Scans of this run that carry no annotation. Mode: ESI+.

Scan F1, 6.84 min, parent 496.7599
86.0958 Th, 3
142.1592 Th, 11
336.8313 Th, 13
486.2692 Th, 4
496.7597 Th, 100

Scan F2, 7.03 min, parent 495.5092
70.0651 Th, 28
112.0872 Th, 34
156.1756 Th, 42
187.1443 Th, 17
336.8318 Th, 73
484.7680 Th, 62
485.7675 Th, 36
493.2795 Th, 100

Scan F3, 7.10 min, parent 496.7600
86.0964 Th, 5
112.0871 Th, 6
142.1592 Th, 15
336.8313 Th, 18
496.7598 Th, 100

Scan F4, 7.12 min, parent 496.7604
142.1590 Th, 12
336.8320 Th, 21
496.7595 Th, 100

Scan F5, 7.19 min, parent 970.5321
897.5137 Th, 1
925.5106 Th, 1
953.5070 Th, 2
970.5309 Th, 100

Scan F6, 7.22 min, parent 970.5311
897.5143 Th, 1
925.5114 Th, 1
953.5065 Th, 2
970.5313 Th, 100

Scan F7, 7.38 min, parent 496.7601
142.1593 Th, 11
336.8314 Th, 34
494.7767 Th, 5
496.7597 Th, 100

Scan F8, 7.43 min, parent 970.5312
897.5147 Th, 1
925.5095 Th, 1
953.5055 Th, 2
970.5312 Th, 100

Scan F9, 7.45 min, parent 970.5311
897.5136 Th, 2
925.5094 Th, 1
936.4854 Th, 1
953.5063 Th, 2
970.5312 Th, 100

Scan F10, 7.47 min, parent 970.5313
897.5154 Th, 2
925.5108 Th, 1
953.5063 Th, 2
970.5311 Th, 100

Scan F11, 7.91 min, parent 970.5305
897.5161 Th, 2
925.5104 Th, 1
936.4832 Th, 1
953.5081 Th, 2
970.5336 Th, 100

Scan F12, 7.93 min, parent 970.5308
897.5159 Th, 2
925.5115 Th, 1
936.4827 Th, 1
953.5078 Th, 2
970.5330 Th, 100

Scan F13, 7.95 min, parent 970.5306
897.5139 Th, 2
925.5099 Th, 1
953.5050 Th, 2
970.5318 Th, 100

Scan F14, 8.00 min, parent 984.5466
911.5311 Th, 2
939.5257 Th, 1
950.4994 Th, 1
967.5214 Th, 3
984.5472 Th, 100

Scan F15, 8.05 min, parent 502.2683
87.0560 Th, 13
341.5035 Th, 100
492.7774 Th, 39

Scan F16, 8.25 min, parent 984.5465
911.5304 Th, 2
939.5250 Th, 1
950.5013 Th, 1
967.5219 Th, 3
984.5485 Th, 100

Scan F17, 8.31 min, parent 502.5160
86.0965 Th, 11
341.5028 Th, 100
492.7766 Th, 29

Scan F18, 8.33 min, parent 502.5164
70.0653 Th, 9
156.1740 Th, 31
341.5032 Th, 100
492.7768 Th, 20

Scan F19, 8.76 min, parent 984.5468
911.5312 Th, 2
939.5264 Th, 1
950.4999 Th, 1
967.5217 Th, 3
984.5474 Th, 100

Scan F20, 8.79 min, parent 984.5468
911.5307 Th, 2
939.5260 Th, 1
967.5226 Th, 2
984.5474 Th, 100

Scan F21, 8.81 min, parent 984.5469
911.5299 Th, 2
939.5259 Th, 1
967.5211 Th, 2
984.5470 Th, 100

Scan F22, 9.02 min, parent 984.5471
911.5312 Th, 2
939.5266 Th, 1
967.5228 Th, 2
984.5472 Th, 100

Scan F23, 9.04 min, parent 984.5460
911.5317 Th, 1
939.5260 Th, 1
967.5221 Th, 2
984.5474 Th, 100

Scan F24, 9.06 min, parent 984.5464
911.5305 Th, 1
939.5256 Th, 1
967.5202 Th, 2
984.5468 Th, 100

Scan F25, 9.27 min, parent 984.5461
911.5309 Th, 2
939.5247 Th, 1
967.5219 Th, 2
984.5466 Th, 100

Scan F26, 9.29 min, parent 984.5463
911.5298 Th, 1
939.5242 Th, 1
967.5235 Th, 2
984.5462 Th, 100

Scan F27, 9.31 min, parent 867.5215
128.0712 Th, 4
374.2802 Th, 3
434.3032 Th, 17
505.3381 Th, 15
849.5055 Th, 13
867.5163 Th, 100

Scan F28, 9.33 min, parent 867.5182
148.0874 Th, 4
434.3012 Th, 21
505.3387 Th, 19
849.5074 Th, 12
867.5162 Th, 100

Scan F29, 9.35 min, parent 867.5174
128.0706 Th, 3
191.0814 Th, 3
262.1190 Th, 3
374.2820 Th, 3
434.3011 Th, 18
505.3380 Th, 16
849.5098 Th, 11
867.5176 Th, 100

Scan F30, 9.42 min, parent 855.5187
128.0706 Th, 3
191.0824 Th, 3
344.2682 Th, 3
422.3008 Th, 18
493.3374 Th, 18
837.5058 Th, 11
855.5171 Th, 100

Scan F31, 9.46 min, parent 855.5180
148.0870 Th, 3
190.0978 Th, 2
262.1194 Th, 3
280.1296 Th, 2
362.2812 Th, 3
422.3011 Th, 16
493.3381 Th, 16
665.4216 Th, 5
837.5082 Th, 11
855.5164 Th, 100

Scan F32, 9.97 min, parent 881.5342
86.0601 Th, 1
128.0706 Th, 3
148.0871 Th, 3
191.1024 Th, 2
226.1185 Th, 3
244.1133 Th, 1
262.1189 Th, 3
280.1303 Th, 2
362.2821 Th, 1
370.2849 Th, 3
388.2949 Th, 3
430.3055 Th, 3
448.3163 Th, 22
501.3449 Th, 4
519.3535 Th, 22
624.3008 Th, 2
691.4406 Th, 6
863.5203 Th, 11
881.5317 Th, 100

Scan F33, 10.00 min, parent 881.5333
148.0872 Th, 3
191.1019 Th, 2
226.1176 Th, 2
262.1189 Th, 3
280.1300 Th, 2
370.2855 Th, 3
448.3169 Th, 19
501.3424 Th, 4
519.3534 Th, 19
691.4379 Th, 4
863.5217 Th, 10
881.5317 Th, 100

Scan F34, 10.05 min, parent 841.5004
131.0492 Th, 7
208.9597 Th, 23
226.1189 Th, 4
262.1196 Th, 4
280.1302 Th, 3
408.2881 Th, 20
459.2563 Th, 14
479.3242 Th, 18
823.4922 Th, 11
841.5016 Th, 100

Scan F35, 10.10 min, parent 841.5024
131.0496 Th, 14
208.9599 Th, 42
229.0938 Th, 5
303.0020 Th, 7
348.2650 Th, 4
408.2863 Th, 20
459.2573 Th, 36
479.3217 Th, 17
841.5025 Th, 100

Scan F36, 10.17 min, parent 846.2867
72.0807 Th, 10
105.0335 Th, 5
131.0490 Th, 38
138.0550 Th, 4
184.9593 Th, 6
186.9576 Th, 5
196.0876 Th, 8
208.9595 Th, 100
210.9574 Th, 94
214.1191 Th, 19
229.0926 Th, 10
246.1449 Th, 14
280.1305 Th, 3
297.1570 Th, 3
303.0010 Th, 12
304.9995 Th, 11
329.1459 Th, 9
343.1625 Th, 5
360.1878 Th, 9
388.0372 Th, 5
457.1121 Th, 10
459.2560 Th, 100
460.2590 Th, 22
827.2631 Th, 9
829.2603 Th, 9
844.2855 Th, 30
846.2848 Th, 33

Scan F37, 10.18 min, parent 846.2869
72.0807 Th, 9
87.0558 Th, 3
105.0333 Th, 5
131.0492 Th, 41
138.0549 Th, 5
184.9602 Th, 6
186.9583 Th, 6
196.0889 Th, 8
208.9599 Th, 100
210.9577 Th, 95
214.1188 Th, 18
224.0831 Th, 7
229.0941 Th, 11
246.1452 Th, 11
303.0014 Th, 11
305.0004 Th, 10
311.1372 Th, 3
329.1451 Th, 7
343.1643 Th, 4
360.1887 Th, 7
386.0385 Th, 4
457.1131 Th, 9
459.2565 Th, 73
460.2597 Th, 17
827.2595 Th, 8
829.2598 Th, 8
844.2878 Th, 24
846.2856 Th, 28

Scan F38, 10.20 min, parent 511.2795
81.0698 Th, 5
100.0393 Th, 10
126.0180 Th, 16
164.0341 Th, 13
339.2512 Th, 8
438.2273 Th, 18
511.2785 Th, 100

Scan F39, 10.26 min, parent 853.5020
148.0877 Th, 5
226.1193 Th, 3
360.2643 Th, 5
420.2856 Th, 21
491.3224 Th, 19
835.4908 Th, 10
853.5023 Th, 100

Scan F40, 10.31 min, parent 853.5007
128.0702 Th, 3
148.0865 Th, 4
190.0974 Th, 3
257.2109 Th, 3
360.2663 Th, 4
398.2326 Th, 8
420.2864 Th, 16
491.3222 Th, 18
835.4910 Th, 9
853.5012 Th, 100

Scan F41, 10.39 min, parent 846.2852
72.0804 Th, 9
105.0330 Th, 5
131.0489 Th, 39
184.9591 Th, 5
186.9571 Th, 6
196.0881 Th, 7
208.9595 Th, 100
210.9574 Th, 95
211.9610 Th, 8
212.0914 Th, 6
214.1186 Th, 18
224.0830 Th, 7
229.0931 Th, 9
246.1454 Th, 12
303.0013 Th, 12
304.9991 Th, 11
329.1459 Th, 10
343.1619 Th, 5
360.1874 Th, 7
386.0387 Th, 4
388.0367 Th, 4
457.1119 Th, 11
459.2558 Th, 81
460.2587 Th, 18
827.2592 Th, 7
829.2589 Th, 7
844.2857 Th, 21
846.2845 Th, 25

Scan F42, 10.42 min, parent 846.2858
72.0806 Th, 8
105.0332 Th, 4
131.0491 Th, 36
184.9599 Th, 5
186.9581 Th, 4
196.0882 Th, 6
208.9595 Th, 93
210.9574 Th, 88
211.9609 Th, 7
212.0912 Th, 4
214.1185 Th, 18
224.0829 Th, 7
229.0932 Th, 10
246.1449 Th, 13
303.0017 Th, 10
304.9991 Th, 9
329.1457 Th, 10
343.1616 Th, 5
360.1879 Th, 9
376.2589 Th, 5
386.0395 Th, 4
457.1115 Th, 10
459.2561 Th, 100
460.2591 Th, 25
827.2605 Th, 9
829.2595 Th, 9
844.2856 Th, 28
846.2848 Th, 31

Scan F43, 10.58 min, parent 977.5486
139.0867 Th, 4
165.0665 Th, 3
183.0761 Th, 4
229.1585 Th, 4
311.2580 Th, 72
459.2637 Th, 4
477.2748 Th, 17
483.2721 Th, 4
495.2848 Th, 100
977.5469 Th, 7

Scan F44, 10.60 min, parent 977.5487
139.0862 Th, 4
165.0658 Th, 3
183.0762 Th, 5
229.1587 Th, 4
311.2580 Th, 74
459.2646 Th, 4
477.2747 Th, 17
483.2710 Th, 5
495.2849 Th, 100
977.5486 Th, 8

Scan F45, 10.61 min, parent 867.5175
148.0872 Th, 3
191.0818 Th, 2
226.1180 Th, 2
280.1302 Th, 2
374.2808 Th, 3
390.0055 Th, 3
434.3022 Th, 17
505.3398 Th, 18
849.5060 Th, 9
867.5176 Th, 100

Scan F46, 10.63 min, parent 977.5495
139.0868 Th, 4
183.0768 Th, 5
229.1590 Th, 3
311.2585 Th, 67
459.2642 Th, 5
465.2613 Th, 4
477.2754 Th, 18
483.2722 Th, 6
495.2852 Th, 100
977.5491 Th, 8

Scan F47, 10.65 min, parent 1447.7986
311.2582 Th, 100
447.2513 Th, 11
465.2618 Th, 12
483.2719 Th, 16
965.5356 Th, 18

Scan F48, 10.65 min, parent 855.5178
131.0498 Th, 3
208.9595 Th, 10
226.1188 Th, 3
422.3009 Th, 18
473.2714 Th, 7
493.3390 Th, 17
837.5071 Th, 11
855.5191 Th, 100

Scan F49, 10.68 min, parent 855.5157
131.0498 Th, 5
208.9596 Th, 15
262.1177 Th, 3
362.2804 Th, 3
422.3023 Th, 17
473.2725 Th, 11
493.3385 Th, 15
837.5095 Th, 12
855.5178 Th, 100

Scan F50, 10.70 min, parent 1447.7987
311.2578 Th, 100
447.2509 Th, 13
465.2613 Th, 15
483.2717 Th, 19
965.5347 Th, 20

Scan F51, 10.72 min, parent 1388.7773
283.2263 Th, 27
406.2347 Th, 17
424.2451 Th, 100
906.5081 Th, 33

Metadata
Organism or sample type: Pseudoalteromonas
Mass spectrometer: impact II
Preparation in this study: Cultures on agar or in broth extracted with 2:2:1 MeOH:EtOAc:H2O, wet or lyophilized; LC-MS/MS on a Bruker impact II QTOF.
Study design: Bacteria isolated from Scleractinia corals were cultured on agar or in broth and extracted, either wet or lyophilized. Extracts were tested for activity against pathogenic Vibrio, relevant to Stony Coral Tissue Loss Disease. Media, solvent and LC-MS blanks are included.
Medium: agar
Strain: DL2-H6
Extract: Lyophilized
Study: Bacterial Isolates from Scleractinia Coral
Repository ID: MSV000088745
